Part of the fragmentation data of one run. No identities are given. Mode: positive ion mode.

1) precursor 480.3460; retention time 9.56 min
1) 480.349;1000
2) 167.995;122
3) 270.117;93
4) 449.329;87
5) 462.335;80
6) 254.120;69
7) 240.100;53
8) 465.312;48
9) 252.095;48
10) 284.126;46
11) 224.107;36
12) 257.101;36
13) 255.084;36
14) 463.330;28

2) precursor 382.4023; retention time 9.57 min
1) 382.400;1000
2) 326.337;174
3) 130.157;121
4) 270.277;63
5) 380.391;43
6) 214.215;28
7) 271.286;25
8) 327.336;24
9) 367.327;21
10) 255.201;18
11) 285.129;18
12) 135.112;18
13) 131.165;16
14) 142.155;16

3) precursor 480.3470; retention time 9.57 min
1) 480.353;1000
2) 167.996;441
3) 462.331;351
4) 270.115;199
5) 284.130;142
6) 257.114;130
7) 283.125;110
8) 269.102;105
9) 227.089;100
10) 449.325;98
11) 241.111;88
12) 254.122;87
13) 170.971;81
14) 240.104;80

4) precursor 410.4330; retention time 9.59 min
1) 284.292;1000
2) 326.340;617
3) 408.414;192
4) 285.296;166
5) 327.342;161
6) 256.260;106
7) 102.089;42

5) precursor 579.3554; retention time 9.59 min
1) 327.058;1000
2) 453.210;587
3) 328.097;394
4) 95.083;338
5) 251.038;317
6) 239.093;284
7) 225.073;254
8) 579.347;248
9) 251.113;229
10) 454.195;221
11) 328.062;210
12) 447.435;207
13) 109.108;205
14) 252.045;202

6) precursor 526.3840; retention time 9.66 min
1) 139.072;1000
2) 526.386;597
3) 314.133;573
4) 524.378;531
5) 494.364;365
6) 313.118;319
7) 440.390;308
8) 498.374;302
9) 466.356;258
10) 497.360;241
11) 419.351;237
12) 141.073;230
13) 451.324;230
14) 97.110;221

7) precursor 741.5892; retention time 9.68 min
1) 327.287;1000
2) 395.273;983
3) 325.265;579
4) 397.299;526
5) 127.039;474
6) 398.299;390
7) 173.136;326
8) 355.283;324
9) 739.493;322
10) 309.126;276
11) 253.260;227
12) 153.161;225
13) 171.115;219
14) 239.098;208

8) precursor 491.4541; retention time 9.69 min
1) 284.292;1000
2) 366.366;595
3) 285.295;163
4) 367.373;129
5) 151.075;106
6) 130.158;62
7) 167.998;46
8) 284.128;44
9) 368.357;40

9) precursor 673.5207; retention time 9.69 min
1) 177.086;1000
2) 337.232;488
3) 193.121;424
4) 265.174;317
5) 340.288;146
6) 497.361;145
7) 507.289;114
8) 215.044;89
9) 178.091;80
10) 498.375;65
11) 425.329;63
12) 178.070;61
13) 266.177;54
14) 409.301;53

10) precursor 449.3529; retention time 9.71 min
1) 449.351;1000
2) 167.993;482
3) 238.107;67
4) 169.985;56
5) 168.996;33
6) 239.110;33
7) 420.344;32
8) 251.121;31
9) 435.323;31
10) 225.100;28
11) 240.103;25
12) 434.337;24
13) 419.312;21
14) 241.105;21

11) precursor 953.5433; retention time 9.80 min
1) 731.424;1000
2) 563.231;864
3) 619.289;745
4) 676.335;534
5) 675.353;532
6) 732.408;526
7) 415.171;389
8) 565.234;340
9) 621.305;302
10) 731.368;287
11) 564.242;271
12) 163.094;257
13) 620.283;239
14) 619.121;231

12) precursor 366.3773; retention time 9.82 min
1) 284.290;1000
2) 285.304;188
3) 172.167;93
4) 364.298;88
5) 116.098;85
6) 103.090;80
7) 124.105;78
8) 364.366;77
9) 102.096;73
10) 364.215;66
11) 196.169;57
12) 198.769;55
13) 270.279;46
14) 285.269;46

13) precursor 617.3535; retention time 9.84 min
1) 219.163;1000
2) 351.124;425
3) 337.119;266
4) 477.949;257
5) 120.967;242
6) 349.153;231
7) 317.057;227
8) 615.468;220
9) 558.009;205
10) 207.096;196
11) 591.781;190
12) 302.042;185
13) 520.170;181
14) 461.143;179

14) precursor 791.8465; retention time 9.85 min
1) 396.427;1000
2) 397.434;331
3) 397.381;159

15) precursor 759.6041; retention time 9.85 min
1) 397.294;1000
2) 235.240;659
3) 145.047;615
4) 235.256;533
5) 415.286;500
6) 137.128;481
7) 415.320;421
8) 109.098;414
9) 327.273;374
10) 327.301;349
11) 398.281;333
12) 396.397;321
13) 162.129;310
14) 95.085;259

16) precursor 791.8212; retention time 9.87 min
1) 396.397;1000
2) 396.438;734
3) 397.426;325
4) 397.448;320
5) 398.409;156
6) 173.143;114
7) 351.216;101
8) 135.091;99
9) 398.456;99
10) 789.459;94
11) 151.061;93
12) 260.105;93
13) 505.274;91
14) 788.624;88

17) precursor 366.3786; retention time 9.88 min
1) 284.297;1000
2) 285.300;217
3) 199.970;112
4) 116.107;93
5) 167.127;88
6) 161.002;75
7) 167.006;72
8) 228.131;65
9) 364.345;64
10) 135.078;63
11) 364.266;62
12) 272.923;58
13) 284.207;57
14) 284.171;52

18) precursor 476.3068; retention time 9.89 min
1) 167.991;1000
2) 151.075;741
3) 254.110;362
4) 168.021;328
5) 169.003;257
6) 169.991;207
7) 123.021;196
8) 282.153;196
9) 147.104;169
10) 269.158;164
11) 269.118;162
12) 268.125;148
13) 151.111;146
14) 251.089;144

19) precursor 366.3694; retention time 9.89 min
1) 284.285;1000
2) 366.373;344
3) 285.297;319
4) 364.333;282
5) 284.238;225
6) 199.945;164
7) 184.157;142
8) 165.968;133
9) 290.142;127
10) 364.398;109
11) 285.069;61

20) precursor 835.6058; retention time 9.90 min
1) 157.122;1000
2) 648.770;533
3) 115.077;507
4) 833.066;503
5) 206.142;487
6) 216.163;451
7) 754.895;447
8) 461.336;431
9) 620.365;411
10) 666.307;406
11) 125.104;391
12) 333.116;376
13) 778.523;365
14) 593.426;340

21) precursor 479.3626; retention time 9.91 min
1) 254.112;1000
2) 167.993;962
3) 269.108;621
4) 168.997;466
5) 268.121;456
6) 269.137;400
7) 169.996;385
8) 465.352;299
9) 270.135;273
10) 282.143;255
11) 227.107;235
12) 255.103;224
13) 281.127;214
14) 253.092;206

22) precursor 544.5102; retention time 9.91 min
1) 284.297;1000
2) 474.484;442
3) 474.404;394
4) 474.453;341
5) 285.309;263
6) 475.504;261
7) 117.953;250
8) 305.142;243
9) 165.087;219
10) 439.752;195
11) 145.102;190
12) 310.287;188
13) 236.235;182
14) 494.045;177

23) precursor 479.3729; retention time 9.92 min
1) 479.373;1000
2) 167.994;347
3) 254.093;235
4) 169.979;119
5) 282.112;86
6) 464.331;85
7) 447.345;73
8) 270.123;69
9) 269.116;67
10) 449.383;66
11) 306.163;63
12) 296.146;58
13) 283.142;57
14) 95.085;56

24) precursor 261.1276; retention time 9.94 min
1) 261.126;1000
2) 115.972;139
3) 198.206;115
4) 177.052;77

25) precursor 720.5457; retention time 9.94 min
1) 608.431;1000
2) 496.297;408
3) 324.144;369
4) 609.433;360
5) 234.157;312
6) 609.467;305
7) 191.140;300
8) 278.138;284
9) 566.401;237
10) 497.299;217
11) 548.407;207
12) 238.087;201
13) 306.129;196
14) 323.262;185

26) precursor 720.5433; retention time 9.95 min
1) 608.403;1000
2) 260.130;543
3) 324.141;504
4) 496.289;475
5) 191.149;454
6) 610.447;366
7) 609.407;345
8) 452.292;322
9) 549.386;313
10) 283.254;301
11) 307.136;289
12) 639.263;289
13) 220.083;286
14) 262.149;283

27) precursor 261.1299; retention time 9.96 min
1) 261.128;1000
2) 202.118;178
3) 192.874;174
4) 238.867;173
5) 244.106;167
6) 228.046;148
7) 194.827;142
8) 204.070;128
9) 175.054;112
10) 201.069;98
11) 189.060;93
12) 184.099;91
13) 228.887;82

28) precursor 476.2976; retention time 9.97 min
1) 167.995;1000
2) 151.073;375
3) 152.082;138
4) 375.294;135
5) 376.323;125
6) 121.031;116
7) 95.084;104
8) 449.362;104
9) 152.097;103
10) 474.464;101
11) 121.094;100
12) 419.220;100
13) 123.105;94
14) 168.993;94

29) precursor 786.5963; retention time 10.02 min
1) 674.405;1000
2) 674.505;734
3) 784.567;595
4) 784.620;488
5) 783.578;392
6) 675.429;375
7) 783.525;345
8) 369.374;329
9) 201.041;325
10) 783.166;325
11) 156.058;312
12) 344.150;289
13) 353.131;279
14) 675.554;276

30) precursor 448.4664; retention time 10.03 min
1) 448.469;1000
2) 366.411;355
3) 111.098;302
4) 338.295;238
5) 240.124;226
6) 296.052;226
7) 223.234;191
8) 136.126;189
9) 121.087;185
10) 446.389;181
11) 391.152;177
12) 366.361;175
13) 114.101;172
14) 446.216;172

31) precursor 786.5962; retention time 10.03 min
1) 784.576;1000
2) 674.473;550
3) 784.497;494
4) 281.033;418
5) 177.158;410
6) 107.057;401
7) 392.247;394
8) 735.587;389
9) 784.350;382
10) 300.204;377
11) 784.127;370
12) 201.170;361
13) 445.321;349
14) 730.565;349

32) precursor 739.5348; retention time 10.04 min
1) 391.293;1000
2) 327.309;735
3) 575.314;689
4) 459.339;655
5) 269.101;623
6) 225.135;616
7) 623.566;616
8) 181.057;609
9) 162.984;603
10) 392.304;589
11) 290.957;569
12) 325.297;569
13) 263.029;563
14) 200.098;543

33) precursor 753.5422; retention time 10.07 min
1) 511.330;1000
2) 199.953;668
3) 585.336;636
4) 135.025;556
5) 127.035;545
6) 250.132;529
7) 645.386;524
8) 95.079;519
9) 402.246;519
10) 751.422;492
11) 335.234;487
12) 406.358;460
13) 299.261;454
14) 191.159;428

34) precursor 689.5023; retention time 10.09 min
1) 577.383;1000
2) 577.432;963
3) 577.352;936
4) 687.507;474
5) 465.249;432
6) 579.353;399
7) 465.282;370
8) 687.610;351
9) 579.385;316
10) 465.201;303
11) 137.080;295
12) 578.328;287
13) 191.128;282
14) 687.395;268

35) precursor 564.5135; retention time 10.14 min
1) 98.982;1000
2) 562.317;263
3) 561.300;249
4) 561.349;199
5) 323.230;195
6) 282.283;184
7) 215.046;175
8) 477.221;172
9) 239.133;165
10) 206.988;141
11) 162.974;135
12) 180.096;130
13) 251.014;130
14) 175.086;125

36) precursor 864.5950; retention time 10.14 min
1) 171.990;1000
2) 221.155;951
3) 275.188;922
4) 353.243;854
5) 731.503;796
6) 491.346;777
7) 322.729;737
8) 821.412;737
9) 505.101;708
10) 803.351;689
11) 571.250;660
12) 696.439;641
13) 848.739;641
14) 694.424;631

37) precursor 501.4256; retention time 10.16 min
1) 363.304;1000
2) 364.295;608
3) 123.040;504
4) 365.303;441
5) 154.061;414
6) 165.086;374
7) 466.306;317
8) 167.987;312
9) 139.072;297
10) 346.271;295
11) 318.267;253
12) 167.067;243
13) 458.270;216
14) 223.139;204

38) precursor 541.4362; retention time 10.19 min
1) 541.434;1000
2) 401.273;631
3) 261.118;190
4) 402.279;151
5) 175.004;76
6) 208.084;46
7) 316.979;46
8) 176.018;43
9) 539.302;43
10) 329.208;40
11) 120.959;37
12) 310.274;36
13) 201.115;36
14) 234.999;34

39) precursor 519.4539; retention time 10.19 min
1) 98.984;1000
2) 191.095;194
3) 251.047;184
4) 519.458;146
5) 116.995;118
6) 465.351;112
7) 352.306;111
8) 169.000;106
9) 216.982;106
10) 378.183;102
11) 207.006;93
12) 369.249;86
13) 157.100;83
14) 135.974;81

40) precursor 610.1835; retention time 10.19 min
1) 355.074;1000
2) 285.010;830
3) 267.002;698
4) 239.097;679
5) 299.060;659
6) 356.096;528
7) 231.080;491
8) 281.047;484
9) 149.047;419
10) 356.063;392
11) 221.082;377
12) 167.056;356
13) 344.976;343
14) 419.013;331

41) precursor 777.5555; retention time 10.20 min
1) 775.203;1000
2) 222.977;911
3) 133.113;862
4) 173.090;805
5) 774.869;788
6) 445.110;724
7) 611.357;708
8) 689.972;699
9) 606.936;658
10) 225.162;650
11) 562.474;634
12) 603.482;626
13) 346.160;602
14) 365.314;586

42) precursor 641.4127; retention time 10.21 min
1) 505.294;1000
2) 124.086;387
3) 506.277;280
4) 125.087;176
5) 505.195;101
6) 507.306;99
7) 639.534;98
8) 639.475;96
9) 300.182;91
10) 575.507;84
11) 261.073;83
12) 610.306;82
13) 147.066;73
14) 239.139;73

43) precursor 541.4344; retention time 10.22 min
1) 541.430;1000
2) 401.278;816
3) 261.120;456
4) 402.289;228
5) 539.312;113
6) 262.129;96
7) 120.968;89
8) 539.399;75
9) 402.353;55
10) 539.252;55
11) 175.020;52
12) 401.134;51
13) 263.134;50
14) 310.256;47

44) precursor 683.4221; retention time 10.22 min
1) 479.234;1000
2) 683.417;743
3) 579.368;672
4) 557.288;590
5) 453.213;560
6) 327.080;503
7) 353.078;310
8) 353.105;272
9) 453.168;272
10) 605.401;256
11) 605.348;191
12) 354.100;186
13) 328.067;170
14) 558.290;167

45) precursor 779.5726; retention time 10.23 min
1) 779.584;1000
2) 777.513;102
3) 777.590;98
4) 777.557;89
5) 159.127;86
6) 777.661;58
7) 259.054;56
8) 610.490;54
9) 681.329;48
10) 777.736;48
11) 666.658;48
12) 240.975;43
13) 217.111;43
14) 593.492;43

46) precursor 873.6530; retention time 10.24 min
1) 266.910;1000
2) 870.645;637
3) 115.965;624
4) 871.586;610
5) 221.086;604
6) 870.400;598
7) 109.106;572
8) 168.002;552
9) 189.105;533
10) 592.271;507
11) 255.150;500
12) 744.411;487
13) 308.248;474
14) 470.397;455

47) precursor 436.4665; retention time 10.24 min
1) 354.364;1000
2) 354.321;324
3) 355.370;323
4) 102.081;169
5) 126.094;139
6) 117.954;126
7) 372.007;126
8) 285.292;109
9) 229.242;98
10) 312.317;93
11) 284.280;84
12) 242.255;82
13) 265.257;76
14) 355.419;76

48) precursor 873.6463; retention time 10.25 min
1) 105.072;1000
2) 309.232;949
3) 191.144;939
4) 871.578;929
5) 727.521;899
6) 426.193;889
7) 653.520;889
8) 213.043;838
9) 307.288;808
10) 593.428;768
11) 283.096;757
12) 791.607;737
13) 765.572;707
14) 340.982;697

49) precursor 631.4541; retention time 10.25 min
1) 563.461;1000
2) 564.465;555
3) 629.476;535
4) 622.029;348
5) 449.308;260
6) 564.499;260
7) 133.106;240
8) 563.567;228
9) 589.391;222
10) 174.998;211
11) 589.468;211
12) 621.988;207
13) 565.393;197
14) 565.479;195

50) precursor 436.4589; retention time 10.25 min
1) 354.373;1000
2) 355.384;257
3) 355.368;176
4) 115.958;105
5) 295.045;105
6) 117.951;86
7) 393.978;85
8) 226.207;78
9) 356.395;72
10) 109.103;66
11) 356.166;47
12) 357.338;40

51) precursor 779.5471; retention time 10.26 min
1) 779.556;1000
2) 217.108;213
3) 777.589;211
4) 381.258;170
5) 297.304;163
6) 247.254;149
7) 684.610;145
8) 314.961;133
9) 168.005;129
10) 557.309;129
11) 236.004;122
12) 101.076;120
13) 613.319;120
14) 613.812;108

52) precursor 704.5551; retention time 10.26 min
1) 322.172;1000
2) 350.169;703
3) 286.151;678
4) 304.157;602
5) 462.297;505
6) 434.300;458
7) 245.118;382
8) 190.126;277
9) 323.177;248
10) 435.292;247
11) 304.130;207
12) 226.134;194
13) 287.157;193
14) 191.133;184

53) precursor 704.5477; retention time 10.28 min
1) 286.145;1000
2) 322.169;888
3) 304.152;705
4) 350.164;682
5) 434.289;461
6) 190.125;457
7) 462.290;411
8) 704.550;288
9) 463.285;191
10) 287.150;173
11) 245.102;159
12) 351.165;156
13) 332.152;152
14) 235.132;143

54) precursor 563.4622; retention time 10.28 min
1) 563.465;1000
2) 239.142;359
3) 175.008;328
4) 98.986;302
5) 525.447;254
6) 241.129;189
7) 502.394;163
8) 379.294;156
9) 561.388;152
10) 480.435;144
11) 321.247;135
12) 450.340;131
13) 464.343;131
14) 155.182;124

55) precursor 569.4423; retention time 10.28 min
1) 231.072;1000
2) 175.016;998
3) 391.194;462
4) 465.237;258
5) 523.455;254
6) 172.000;239
7) 299.238;214
8) 169.995;205
9) 486.427;186
10) 389.163;184
11) 567.438;182
12) 371.170;180
13) 95.088;179
14) 315.047;177

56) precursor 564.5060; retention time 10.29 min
1) 98.983;1000
2) 561.308;155
3) 175.013;155
4) 239.132;108
5) 562.324;106
6) 272.147;95
7) 251.037;92
8) 317.325;90
9) 235.127;85
10) 231.076;83
11) 107.087;80
12) 99.013;77
13) 141.157;75
14) 399.280;69

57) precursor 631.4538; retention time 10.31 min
1) 629.444;1000
2) 563.450;779
3) 589.438;400
4) 564.466;395
5) 622.040;249
6) 631.452;202
7) 133.976;187
8) 561.444;149
9) 629.530;120
10) 373.091;113
11) 376.311;109
12) 325.213;108
13) 450.278;106
14) 499.317;106

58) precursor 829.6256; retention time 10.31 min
1) 829.631;1000
2) 828.011;60
3) 740.994;59
4) 125.144;58
5) 138.094;53
6) 802.904;49
7) 793.426;48
8) 288.170;47
9) 581.404;45
10) 391.282;45
11) 279.145;44
12) 175.142;43
13) 274.022;42
14) 480.321;41

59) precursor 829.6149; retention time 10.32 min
1) 829.624;1000
2) 828.013;57
3) 244.935;56
4) 827.585;52
5) 492.408;45
6) 729.527;42
7) 305.022;40
8) 338.945;38
9) 561.922;38
10) 311.176;37
11) 164.923;36
12) 525.298;35
13) 172.986;34
14) 136.108;33

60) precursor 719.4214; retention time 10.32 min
1) 719.417;1000
2) 716.493;111
3) 575.515;79
4) 652.475;77
5) 717.562;76
6) 185.140;75
7) 253.069;75
8) 551.332;73
9) 162.969;73
10) 350.185;70
11) 608.409;70
12) 540.012;67
13) 301.247;66
14) 358.140;66

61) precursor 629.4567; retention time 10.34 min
1) 563.449;1000
2) 563.407;457
3) 561.435;443
4) 622.023;407
5) 561.286;299
6) 171.128;275
7) 315.219;270
8) 97.092;262
9) 564.467;262
10) 203.012;247
11) 564.413;244
12) 591.412;215
13) 201.044;210
14) 541.021;205

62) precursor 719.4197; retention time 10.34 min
1) 607.394;1000
2) 663.468;560
3) 551.324;445
4) 495.258;404
5) 551.365;339
6) 664.466;236
7) 651.465;151
8) 496.278;149
9) 716.129;127
10) 716.485;125
11) 439.186;121
12) 608.419;121
13) 261.204;120
14) 716.867;120

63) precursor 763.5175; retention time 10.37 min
1) 101.070;1000
2) 495.262;158
3) 97.071;126
4) 635.367;125
5) 664.289;120
6) 763.522;119
7) 496.266;105
8) 95.071;84
9) 613.388;80
10) 440.183;77
11) 607.386;77
12) 759.619;74
13) 190.054;73
14) 497.307;71

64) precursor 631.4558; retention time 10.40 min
1) 563.461;1000
2) 564.473;467
3) 564.443;398
4) 629.441;278
5) 205.008;149
6) 629.507;132
7) 97.074;102
8) 109.099;91
9) 449.264;91
10) 272.091;90
11) 590.452;89
12) 355.072;84
13) 601.543;84
14) 362.261;82

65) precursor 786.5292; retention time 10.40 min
1) 124.084;1000
2) 125.082;289
3) 551.319;197
4) 495.269;144
5) 782.979;109
6) 187.073;101
7) 326.291;91
8) 607.379;91
9) 231.136;90
10) 123.089;89
11) 608.401;88
12) 617.308;87
13) 784.142;84
14) 217.100;80

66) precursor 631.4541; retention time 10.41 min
1) 563.477;1000
2) 629.467;333
3) 622.030;260
4) 564.489;209
5) 564.468;181
6) 565.486;108
7) 181.983;105
8) 119.958;104
9) 128.988;101
10) 209.087;97
11) 186.957;93
12) 563.418;92
13) 189.165;91
14) 299.271;91

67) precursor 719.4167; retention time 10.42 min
1) 495.287;1000
2) 717.164;921
3) 495.255;893
4) 587.479;753
5) 716.115;749
6) 716.484;543
7) 663.440;477
8) 607.414;473
9) 716.549;461
10) 607.362;457
11) 123.092;453
12) 233.087;436
13) 663.508;411
14) 551.323;395

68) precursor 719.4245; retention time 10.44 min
1) 495.280;1000
2) 551.340;808
3) 439.176;425
4) 147.094;408
5) 717.525;397
6) 499.337;322
7) 663.445;319
8) 716.502;308
9) 176.076;305
10) 96.893;294
11) 184.109;264
12) 559.524;264
13) 333.093;250
14) 716.437;247

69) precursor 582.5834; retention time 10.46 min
1) 282.282;1000
2) 299.303;304
3) 537.537;214
4) 281.294;201
5) 283.283;152
6) 300.319;78
7) 309.326;73
8) 283.310;65
9) 195.001;60
10) 538.537;60
11) 238.062;58
12) 216.136;57
13) 175.016;56
14) 542.430;54

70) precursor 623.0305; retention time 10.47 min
1) 623.028;1000
2) 540.003;687
3) 414.001;233
4) 558.025;233
5) 475.993;214
6) 478.000;208
7) 455.991;180
8) 415.963;175
9) 351.951;170
10) 393.975;156
11) 351.983;149
12) 331.959;144
13) 270.969;130
14) 559.008;115

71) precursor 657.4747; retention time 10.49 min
1) 589.505;1000
2) 590.503;395
3) 590.467;311
4) 124.084;300
5) 587.457;206
6) 589.574;183
7) 339.162;154
8) 177.068;143
9) 525.324;142
10) 655.440;140
11) 613.592;139
12) 655.409;137
13) 591.530;136
14) 311.310;130

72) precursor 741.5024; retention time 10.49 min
1) 741.497;1000
2) 619.420;223
3) 593.321;144
4) 205.104;141
5) 590.469;141
6) 213.979;136
7) 698.386;136
8) 557.266;132
9) 697.393;126
10) 193.081;123
11) 589.495;123
12) 698.438;115
13) 697.474;109
14) 589.451;103

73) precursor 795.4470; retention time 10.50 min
1) 795.455;1000
2) 589.490;74
3) 628.183;58
4) 727.429;47
5) 159.122;44
6) 746.063;43
7) 769.555;43
8) 630.457;42
9) 247.049;40
10) 383.216;40
11) 756.365;40
12) 792.303;40
13) 213.025;37
14) 661.437;37

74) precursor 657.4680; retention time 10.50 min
1) 589.485;1000
2) 587.468;282
3) 487.313;212
4) 387.194;176
5) 590.480;168
6) 287.162;165
7) 124.089;153
8) 553.339;133
9) 301.207;125
10) 398.319;115
11) 361.235;114
12) 641.591;111
13) 158.957;104
14) 290.082;103

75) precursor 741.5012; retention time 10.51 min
1) 741.500;1000
2) 697.424;160
3) 698.452;154
4) 493.259;84
5) 391.278;72
6) 557.278;71
7) 467.231;69
8) 177.160;69
9) 494.257;68
10) 327.109;66
11) 138.010;65
12) 281.042;61
13) 207.148;59
14) 686.793;58

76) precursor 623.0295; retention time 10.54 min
1) 540.003;1000
2) 477.981;576
3) 313.209;501
4) 393.970;485
5) 475.985;478
6) 287.200;361
7) 413.982;348
8) 558.003;241
9) 248.978;191
10) 455.972;188
11) 351.965;161
12) 416.000;152
13) 495.996;145
14) 558.033;143

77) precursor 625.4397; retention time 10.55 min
1) 622.046;1000
2) 622.009;939
3) 313.204;363
4) 623.061;352
5) 625.435;339
6) 623.018;301
7) 287.191;280
8) 313.236;273
9) 539.998;207
10) 357.200;155
11) 477.967;149
12) 175.003;143
13) 623.399;122
14) 558.029;120

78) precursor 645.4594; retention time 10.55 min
1) 577.485;1000
2) 578.484;305
3) 579.439;124
4) 162.000;101
5) 287.169;98
6) 117.956;92
7) 137.013;90
8) 575.412;88
9) 643.440;77
10) 191.156;76
11) 301.211;76
12) 623.381;73
13) 156.979;71
14) 231.186;70

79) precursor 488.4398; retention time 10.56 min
1) 151.075;1000
2) 488.435;130
3) 152.108;121
4) 130.170;91
5) 167.985;87
6) 151.106;84
7) 226.000;82
8) 152.072;80
9) 100.116;75
10) 135.972;64
11) 486.329;58
12) 371.233;54
13) 315.295;53
14) 387.314;53

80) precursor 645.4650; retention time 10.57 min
1) 577.488;1000
2) 577.458;943
3) 578.479;424
4) 579.479;135
5) 287.195;115
6) 340.314;66
7) 479.380;63
8) 361.247;60
9) 578.692;60
10) 531.338;59
11) 579.546;55
12) 165.157;54
13) 536.347;53
14) 575.455;51

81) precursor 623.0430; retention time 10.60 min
1) 623.039;1000
2) 540.023;888
3) 478.007;588
4) 393.985;378
5) 456.010;337
6) 541.033;254
7) 476.007;210
8) 333.953;201
9) 351.979;190
10) 292.928;157
11) 415.975;152
12) 477.967;149
13) 287.953;144
14) 413.991;137

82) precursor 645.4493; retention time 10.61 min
1) 577.480;1000
2) 577.508;782
3) 578.567;401
4) 575.484;293
5) 575.508;253
6) 577.414;225
7) 578.476;192
8) 578.521;182
9) 643.502;178
10) 576.475;165
11) 623.508;165
12) 623.111;145
13) 474.970;142
14) 150.156;137

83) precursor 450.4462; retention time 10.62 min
1) 368.418;1000
2) 369.384;501
3) 368.312;202
4) 284.266;146
5) 243.249;143
6) 358.237;140
7) 369.420;138
8) 172.157;137
9) 405.232;128
10) 350.297;113
11) 255.103;110
12) 192.959;102
13) 370.388;99
14) 370.429;95

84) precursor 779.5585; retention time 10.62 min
1) 777.580;1000
2) 511.337;885
3) 777.498;748
4) 509.324;705
5) 720.828;603
6) 145.104;534
7) 151.154;496
8) 627.467;483
9) 313.223;479
10) 188.139;453
11) 777.790;432
12) 325.278;406
13) 680.016;359
14) 552.367;351

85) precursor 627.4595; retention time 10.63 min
1) 627.467;1000
2) 315.230;960
3) 287.200;469
4) 316.231;335
5) 357.208;229
6) 231.075;102
7) 313.307;98
8) 349.201;95
9) 202.081;90
10) 625.058;89
11) 385.233;85
12) 625.470;80
13) 561.290;79
14) 625.926;79

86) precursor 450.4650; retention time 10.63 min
1) 368.389;1000
2) 450.472;576
3) 369.390;269
4) 368.331;125
5) 145.139;109
6) 348.002;93
7) 255.106;78
8) 102.086;77
9) 424.115;72
10) 340.302;66
11) 361.157;62
12) 185.164;60
13) 361.260;60
14) 265.028;59

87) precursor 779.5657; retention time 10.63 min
1) 779.570;1000
2) 777.547;83
3) 509.307;62
4) 511.310;56
5) 418.107;47
6) 513.347;46
7) 607.418;45
8) 146.912;44
9) 145.043;41
10) 377.274;40
11) 376.184;39
12) 127.061;38
13) 610.372;37
14) 555.444;35

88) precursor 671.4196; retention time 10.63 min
1) 501.284;1000
2) 164.107;522
3) 295.267;506
4) 618.410;489
5) 419.231;478
6) 531.311;478
7) 306.325;473
8) 300.056;446
9) 646.421;429
10) 455.415;419
11) 668.562;408
12) 501.318;391
13) 566.400;391
14) 669.451;391

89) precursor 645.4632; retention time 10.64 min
1) 577.467;1000
2) 575.481;323
3) 578.465;298
4) 575.440;275
5) 624.083;221
6) 576.447;173
7) 109.061;151
8) 622.783;141
9) 314.304;132
10) 347.190;116
11) 575.375;112
12) 314.276;110
13) 199.089;106
14) 197.127;93

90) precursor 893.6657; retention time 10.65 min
1) 255.064;1000
2) 558.098;885
3) 147.004;820
4) 338.930;705
5) 572.879;689
6) 787.087;672
7) 889.514;631
8) 891.675;623
9) 891.953;541
10) 701.364;533
11) 891.340;525
12) 890.630;516
13) 684.279;508
14) 308.225;492

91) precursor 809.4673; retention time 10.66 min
1) 809.473;1000
2) 158.157;160
3) 157.108;138
4) 309.062;131
5) 640.445;124
6) 800.908;124
7) 724.294;120
8) 336.962;117
9) 807.646;117
10) 806.244;113
11) 295.046;111
12) 292.166;109
13) 747.446;108
14) 159.129;104

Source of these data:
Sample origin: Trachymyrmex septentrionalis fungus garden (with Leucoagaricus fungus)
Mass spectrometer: maXis
Run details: health: healthy; latitude and longitude as deposited: 34.39 N, 79.00 W; material: fungus garden; extract: dichloromethane-methanol 2:1; setting: North Carolina (colony collection site); method: UPLC C18 reversed phase, maXis Q-TOF, ESI positive
Title: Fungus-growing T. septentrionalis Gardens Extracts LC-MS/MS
